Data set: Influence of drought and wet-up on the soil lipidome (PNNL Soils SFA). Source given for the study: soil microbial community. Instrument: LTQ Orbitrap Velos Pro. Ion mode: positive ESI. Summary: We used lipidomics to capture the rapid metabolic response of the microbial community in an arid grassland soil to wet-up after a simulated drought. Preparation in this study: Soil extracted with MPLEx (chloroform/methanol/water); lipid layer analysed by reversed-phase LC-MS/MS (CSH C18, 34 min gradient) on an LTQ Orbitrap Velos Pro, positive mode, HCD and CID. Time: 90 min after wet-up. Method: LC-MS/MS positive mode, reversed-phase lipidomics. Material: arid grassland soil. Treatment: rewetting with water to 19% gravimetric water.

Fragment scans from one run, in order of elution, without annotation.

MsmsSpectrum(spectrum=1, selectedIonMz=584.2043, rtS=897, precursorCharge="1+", mass_to_charge=[237.0214, 238.0445, 239.0137, 313.1116, 373.1012, 535.1256, 566.5743], intensity=[14, 6, 10, 2, 4, 100, 4])

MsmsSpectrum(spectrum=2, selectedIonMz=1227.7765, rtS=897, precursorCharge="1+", mass_to_charge=[536.4813, 692.5728, 713.4651, 714.5523, 826.6408, 839.7054, 861.6442, 951.2259, 952.6022, 953.3062, 1099.7385, 1209.9597], intensity=[9, 9, 17, 3, 44, 20, 5, 3, 70, 4, 100, 26])

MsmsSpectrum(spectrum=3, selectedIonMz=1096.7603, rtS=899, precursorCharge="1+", mass_to_charge=[592.3864, 625.4613, 629.4052, 643.5021, 647.5304, 661.4261, 931.8335, 1038.8965, 1078.8036, 1096.7742], intensity=[5, 5, 3, 42, 7, 100, 5, 3, 24, 13])

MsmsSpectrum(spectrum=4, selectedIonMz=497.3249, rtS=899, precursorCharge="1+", mass_to_charge=[203.1185, 239.0352, 293.0839, 373.2400, 405.4062, 441.2672, 479.4007], intensity=[6, 7, 10, 3, 4, 100, 26])

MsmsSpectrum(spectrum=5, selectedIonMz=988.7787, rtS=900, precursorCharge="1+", mass_to_charge=[111.0439, 143.0702, 988.7768], intensity=[1, 2, 100])

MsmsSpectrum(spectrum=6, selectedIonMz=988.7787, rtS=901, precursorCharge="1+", mass_to_charge=[970.9431], intensity=[100])

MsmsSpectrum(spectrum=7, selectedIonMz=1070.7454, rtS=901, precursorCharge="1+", mass_to_charge=[173.1276, 183.1122, 201.1236, 265.1537, 282.1808, 300.1914, 330.1808, 383.2288, 396.3828, 424.3769, 447.2599, 493.3985, 511.4102, 530.2950, 578.4868, 601.3661, 606.4796, 611.3535, 629.3651, 647.3766, 1011.6477, 1070.7396], intensity=[20, 14, 30, 13, 20, 23, 15, 12, 27, 19, 18, 53, 11, 14, 48, 12, 21, 35, 62, 13, 12, 100])

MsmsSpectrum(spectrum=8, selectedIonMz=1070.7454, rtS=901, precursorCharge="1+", mass_to_charge=[578.3969, 611.3522, 629.3837, 647.3476, 661.5181, 665.4587, 905.7215, 1052.7101, 1053.7227], intensity=[6, 5, 37, 100, 5, 3, 5, 34, 3])

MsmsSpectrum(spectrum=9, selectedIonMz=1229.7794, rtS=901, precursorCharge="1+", mass_to_charge=[536.4346, 537.3043, 693.5185, 714.4826, 715.5353, 716.5038, 826.5519, 827.5283, 828.5204, 840.8583, 841.7228, 862.5140, 952.9644, 953.7694, 954.7052, 1100.8033, 1101.7418, 1153.9095, 1193.9928, 1197.9664, 1211.2578, 1211.9340], intensity=[5, 8, 5, 13, 8, 3, 7, 25, 30, 18, 11, 3, 16, 31, 50, 35, 100, 3, 6, 5, 11, 40])

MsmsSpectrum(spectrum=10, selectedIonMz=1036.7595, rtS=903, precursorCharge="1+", mass_to_charge=[558.4055, 591.3989, 609.3876, 610.0818, 627.4315, 645.5241, 887.7864, 905.7040, 923.5126, 1018.8070, 1019.8959], intensity=[6, 4, 34, 3, 100, 4, 3, 5, 2, 34, 2])

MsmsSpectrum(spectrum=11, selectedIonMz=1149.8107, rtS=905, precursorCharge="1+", mass_to_charge=[592.7225, 610.5063, 615.4334, 627.4338, 628.3583, 724.3020, 785.7653, 843.1911, 853.6969, 903.7520, 923.4734, 937.7702, 981.4086, 989.7390, 1011.8151, 1073.9424, 1080.8276, 1103.8234, 1113.8293, 1115.0809, 1117.8728, 1131.8475], intensity=[4, 5, 4, 9, 13, 4, 6, 5, 4, 5, 6, 4, 4, 5, 6, 5, 7, 17, 16, 4, 10, 100])

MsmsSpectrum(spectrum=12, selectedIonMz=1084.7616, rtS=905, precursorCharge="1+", mass_to_charge=[625.4337, 643.3771, 657.5275, 661.3902, 675.4410, 689.4516, 901.7261, 919.8141, 1066.7758], intensity=[2, 20, 4, 100, 9, 4, 2, 3, 23])

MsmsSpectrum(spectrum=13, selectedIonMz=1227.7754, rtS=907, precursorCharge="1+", mass_to_charge=[536.3049, 692.4272, 698.3102, 713.4430, 714.3421, 826.4891, 827.4777, 839.4792, 861.5818, 864.8597, 924.6660, 952.5341, 953.4301, 1071.7471, 1098.2970, 1099.7040, 1100.8978, 1191.9147, 1209.8215], intensity=[16, 5, 4, 12, 4, 51, 2, 26, 4, 4, 3, 62, 2, 3, 2, 100, 3, 3, 37])

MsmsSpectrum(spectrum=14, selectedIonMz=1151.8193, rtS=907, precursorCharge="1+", mass_to_charge=[567.7079, 578.5830, 649.1168, 722.3931, 739.6288, 845.7030, 859.0507, 885.4578, 913.6456, 934.7702, 970.4899, 1057.7461, 1082.8309, 1083.7405, 1106.0511, 1107.8513, 1115.8567, 1120.8213, 1121.7986, 1123.8905, 1133.9358, 1135.0227], intensity=[7, 8, 5, 6, 5, 5, 6, 5, 5, 12, 7, 5, 7, 5, 7, 10, 16, 5, 9, 6, 100, 8])

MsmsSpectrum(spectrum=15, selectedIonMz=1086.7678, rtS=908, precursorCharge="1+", mass_to_charge=[594.3283, 643.4979, 644.3995, 645.5044, 658.5263, 661.5206, 662.4741, 663.4551, 676.4611, 677.4349, 681.6970, 808.3743, 921.1014, 921.9657, 1043.0315, 1050.6804, 1054.7111, 1059.0748, 1068.8712, 1069.9193], intensity=[2, 10, 24, 16, 5, 41, 100, 70, 4, 3, 2, 2, 2, 4, 2, 3, 7, 2, 45, 2])

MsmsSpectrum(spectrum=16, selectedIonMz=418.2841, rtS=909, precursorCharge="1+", mass_to_charge=[137.0871, 151.0577, 153.0141, 154.0574, 177.1437, 181.1425, 193.0280, 194.0691, 207.1439, 271.1756, 285.2844, 294.2998, 351.9939, 362.1027, 363.1632, 382.4287, 385.6737, 389.3353, 399.3479, 400.3506, 401.3237, 402.2488], intensity=[7, 6, 48, 11, 6, 6, 13, 12, 8, 6, 13, 5, 6, 33, 10, 7, 6, 10, 45, 100, 48, 15])

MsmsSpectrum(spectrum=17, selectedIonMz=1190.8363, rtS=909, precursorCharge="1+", mass_to_charge=[510.4151, 662.5620, 680.5555, 736.6348, 740.8207, 742.7057, 762.5794, 790.7888, 794.7133, 848.3616, 864.7481, 912.7999, 950.9488, 1018.6553, 1053.5833, 1100.9430, 1122.8951, 1130.7993, 1144.8842, 1154.9637, 1158.8696, 1172.8439], intensity=[10, 12, 19, 12, 11, 8, 8, 10, 8, 8, 10, 8, 10, 10, 8, 8, 14, 11, 10, 16, 14, 100])

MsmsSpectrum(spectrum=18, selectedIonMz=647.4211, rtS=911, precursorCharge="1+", mass_to_charge=[506.5638, 535.3376, 591.4155, 592.1430, 628.6428, 629.5563], intensity=[2, 10, 100, 3, 2, 11])

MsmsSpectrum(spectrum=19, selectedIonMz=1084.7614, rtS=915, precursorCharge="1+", mass_to_charge=[643.3991, 661.3661, 675.5665, 1066.8217, 1067.9464], intensity=[18, 100, 3, 15, 2])

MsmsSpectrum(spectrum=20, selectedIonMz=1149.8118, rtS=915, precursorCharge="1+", mass_to_charge=[391.3060, 543.4582, 567.4280, 625.4487, 691.7104, 720.1589, 723.7061, 725.5658, 739.3897, 831.7932, 853.5980, 871.5093, 879.6465, 957.6713, 1029.3889, 1078.9788, 1079.6895, 1104.0352, 1113.8326, 1130.3887, 1131.8746, 1132.9191], intensity=[8, 8, 11, 12, 12, 8, 7, 8, 8, 7, 8, 14, 12, 8, 9, 13, 10, 10, 19, 11, 100, 10])

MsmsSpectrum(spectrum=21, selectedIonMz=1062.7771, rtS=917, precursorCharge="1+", mass_to_charge=[478.3860, 558.5338, 591.4539, 609.4874, 627.4531, 645.5877, 913.8040, 931.8679, 1044.8579], intensity=[2, 6, 4, 42, 100, 2, 3, 5, 30])

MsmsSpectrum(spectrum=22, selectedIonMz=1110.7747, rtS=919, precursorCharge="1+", mass_to_charge=[611.4318, 625.5687, 627.4315, 628.4526, 629.4723, 643.4529, 661.4111, 675.2791, 945.8434, 1051.8828, 1052.8169, 1074.6174, 1092.2605, 1092.9426], intensity=[2, 3, 6, 12, 9, 22, 100, 2, 3, 3, 18, 2, 4, 17])

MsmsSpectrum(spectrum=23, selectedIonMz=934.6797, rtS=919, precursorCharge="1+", mass_to_charge=[381.0798, 501.5096, 519.4708, 537.4784, 727.3867, 916.6920, 917.5762], intensity=[5, 4, 9, 100, 13, 15, 8])

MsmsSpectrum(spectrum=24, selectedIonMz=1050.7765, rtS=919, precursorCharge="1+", mass_to_charge=[132.1014, 188.1762, 203.9241, 232.2110, 233.2312, 314.2036, 327.3058, 336.2931, 361.3130, 393.2767, 406.3092, 450.4137, 493.3973, 578.4901, 606.4825, 609.3987, 1050.7853], intensity=[100, 6, 6, 5, 7, 9, 6, 7, 6, 7, 6, 6, 12, 10, 10, 8, 35])

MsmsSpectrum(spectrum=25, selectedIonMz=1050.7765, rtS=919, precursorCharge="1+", mass_to_charge=[591.4325, 609.5236, 627.4409, 901.8416, 919.8445, 937.8146, 1014.8260, 1032.7891, 1033.7152], intensity=[2, 22, 100, 2, 3, 3, 2, 28, 5])

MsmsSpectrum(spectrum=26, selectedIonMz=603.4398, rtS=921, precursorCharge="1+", mass_to_charge=[353.3054, 409.2758, 411.2698, 465.4192, 467.3209, 479.2793, 517.4144, 533.4886, 535.3530, 584.5706, 585.4919], intensity=[4, 7, 7, 2, 12, 8, 3, 4, 100, 4, 24])

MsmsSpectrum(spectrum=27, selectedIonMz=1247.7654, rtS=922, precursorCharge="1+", mass_to_charge=[556.3481, 691.5269, 692.4785, 698.4670, 714.4725, 733.4949, 839.6143, 846.4888, 861.6126, 951.7733, 952.6714, 1086.9045, 1099.0779, 1099.7419, 1211.5145, 1215.5446, 1229.8108], intensity=[12, 2, 8, 3, 3, 13, 23, 45, 6, 6, 79, 4, 10, 100, 2, 4, 21])

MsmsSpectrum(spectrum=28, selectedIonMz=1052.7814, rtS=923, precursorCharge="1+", mass_to_charge=[593.5736, 609.3983, 610.4830, 611.4606, 627.3878, 628.3915, 629.4207, 684.3984, 725.6171, 726.6295, 921.7341, 939.7547, 984.5243, 992.5191, 993.6973, 994.8181, 1008.8170, 1016.7293, 1020.7814, 1024.8516, 1034.8093, 1035.7754], intensity=[2, 10, 13, 13, 33, 68, 59, 2, 5, 2, 6, 3, 2, 4, 2, 2, 4, 7, 4, 3, 100, 19])

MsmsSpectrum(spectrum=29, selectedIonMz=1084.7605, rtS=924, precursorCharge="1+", mass_to_charge=[592.4383, 625.4280, 643.4274, 657.4291, 661.4374, 675.4114, 679.5346, 901.7457, 919.7858, 1066.1821, 1066.8890], intensity=[7, 5, 41, 20, 100, 39, 3, 2, 5, 2, 35])

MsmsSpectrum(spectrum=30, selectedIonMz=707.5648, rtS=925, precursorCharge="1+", mass_to_charge=[95.0851, 109.1006, 132.1016, 199.1803, 200.1644, 227.1751, 245.1855, 350.3042, 368.3149, 407.3970, 417.3825, 435.3940, 449.4074, 463.3885, 477.4054, 480.4186, 481.3984, 538.5189, 563.5128, 647.4991, 665.5829, 689.5956], intensity=[3, 3, 10, 34, 5, 17, 39, 6, 6, 3, 4, 100, 5, 100, 4, 3, 5, 4, 6, 3, 4, 4])
